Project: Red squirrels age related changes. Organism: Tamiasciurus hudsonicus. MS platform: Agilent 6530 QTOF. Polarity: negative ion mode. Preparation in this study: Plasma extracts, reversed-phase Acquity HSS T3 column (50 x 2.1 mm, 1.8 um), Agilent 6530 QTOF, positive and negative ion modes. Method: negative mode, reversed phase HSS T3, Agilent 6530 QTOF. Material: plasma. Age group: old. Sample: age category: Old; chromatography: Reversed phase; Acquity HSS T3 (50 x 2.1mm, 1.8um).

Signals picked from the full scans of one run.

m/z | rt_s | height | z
345.205 | 1355 | 6.8e4 | 1
577.424 | 1355 | 5.1e4 | 1
311.169 | 1355 | 4.2e4 | 1
638.365 | 1355 | 2.9e4 | 1
377.143 | 1355 | 2.8e4 | 1
313.192 | 1355 | 2.0e4 | 1
396.117 | 1355 | 1.6e4 | -
335.176 | 1355 | 1.5e4 | 1
645.409 | 1355 | 1.0e4 | 1
609.491 | 1355 | 2.1e4 | 1
889.585 | 1355 | 2.0e4 | 1
623.507 | 1355 | 1.6e4 | 1
682.391 | 1355 | 1.3e4 | 1
800.582 | 1356 | 6.0e4 | 1
568.364 | 1356 | 4.5e5 | 1
558.334 | 1356 | 5.9e4 | 1
462.300 | 1356 | 1.2e4 | 1
480.311 | 1357 | 4.2e4 | 1
636.353 | 1357 | 2.2e4 | 1
580.364 | 1357 | 1.5e4 | 1
552.369 | 1358 | 5.6e4 | 1
253.218 | 1359 | 1.5e5 | 1
321.204 | 1359 | 1.7e4 | 1
542.340 | 1359 | 1.0e4 | 1
367.244 | 1359 | 1.0e4 | 1
369.208 | 1360 | 3.0e4 | 1
307.229 | 1360 | 1.7e4 | 1
417.304 | 1360 | 8.5e4 | 1
940.670 | 1360 | 1.3e4 | 1
625.428 | 1360 | 1.2e4 | -
301.219 | 1361 | 1.2e5 | 1
558.336 | 1361 | 6.1e4 | 1
824.588 | 1361 | 4.5e4 | 1
633.496 | 1361 | 2.7e4 | 1
961.595 | 1361 | 1.8e4 | 1
568.366 | 1361 | 7.9e5 | 1
647.512 | 1361 | 3.0e4 | 1
480.313 | 1362 | 4.4e5 | 1
241.218 | 1362 | 4.6e4 | 1
560.334 | 1363 | 2.1e4 | -
636.354 | 1363 | 2.0e4 | 1
327.234 | 1364 | 1.5e5 | 1
850.598 | 1364 | 1.1e4 | 1
371.222 | 1364 | 3.3e4 | 1
826.598 | 1364 | 2.3e4 | 1
629.456 | 1364 | 1.5e4 | 1
303.234 | 1365 | 6.0e5 | 1
802.600 | 1365 | 5.1e4 | 1
339.209 | 1365 | 4.3e4 | 1
393.264 | 1365 | 3.1e4 | 1
605.456 | 1365 | 2.8e4 | 1
401.291 | 1365 | 2.1e4 | 1
433.333 | 1365 | 1.2e4 | 1
919.636 | 1365 | 1.0e4 | -
279.234 | 1365 | 3.1e6 | 1
315.211 | 1365 | 1.7e5 | 1
311.170 | 1365 | 7.6e4 | 1
325.239 | 1365 | 4.4e4 | 1
559.474 | 1365 | 3.4e4 | 1
116.928 | 1365 | 2.1e4 | -
419.317 | 1365 | 1.1e4 | 1
347.222 | 1366 | 1.2e5 | 1
581.457 | 1366 | 8.9e4 | 1
398.134 | 1366 | 6.4e4 | 1
611.510 | 1366 | 5.5e4 | 1
642.398 | 1366 | 4.6e4 | 1
377.273 | 1366 | 4.5e4 | 1
625.525 | 1366 | 4.3e4 | 1
379.159 | 1366 | 4.0e4 | 1
387.255 | 1366 | 3.6e4 | 1
594.380 | 1366 | 3.4e4 | 1
367.246 | 1366 | 3.1e4 | 1
431.318 | 1366 | 2.4e4 | 1
686.424 | 1366 | 2.4e4 | 1
828.615 | 1366 | 2.1e4 | 1
895.636 | 1366 | 1.8e4 | 1
506.326 | 1366 | 1.5e4 | 1
452.188 | 1366 | 1.4e4 | 1
440.078 | 1366 | 1.3e4 | -
442.073 | 1366 | 1.2e4 | 1
337.185 | 1366 | 2.9e4 | 1
415.209 | 1366 | 1.3e4 | 1
267.233 | 1368 | 7.4e4 | 1
829.656 | 1369 | 1.8e4 | 1
464.315 | 1370 | 4.7e4 | 1
445.333 | 1370 | 3.5e4 | 1
391.288 | 1371 | 6.3e4 | 1
582.379 | 1371 | 5.2e4 | 1
572.347 | 1371 | 1.1e4 | 1
255.233 | 1373 | 6.4e5 | 1
305.249 | 1373 | 2.7e5 | 1
323.221 | 1373 | 6.3e4 | 1
374.133 | 1373 | 5.8e4 | 1
466.331 | 1373 | 4.7e4 | 1
601.519 | 1373 | 4.1e4 | 1
301.238 | 1373 | 3.7e4 | 1
533.456 | 1373 | 3.2e4 | 1
594.397 | 1373 | 2.9e4 | 1
373.236 | 1373 | 2.4e4 | -
638.424 | 1373 | 2.3e4 | 1
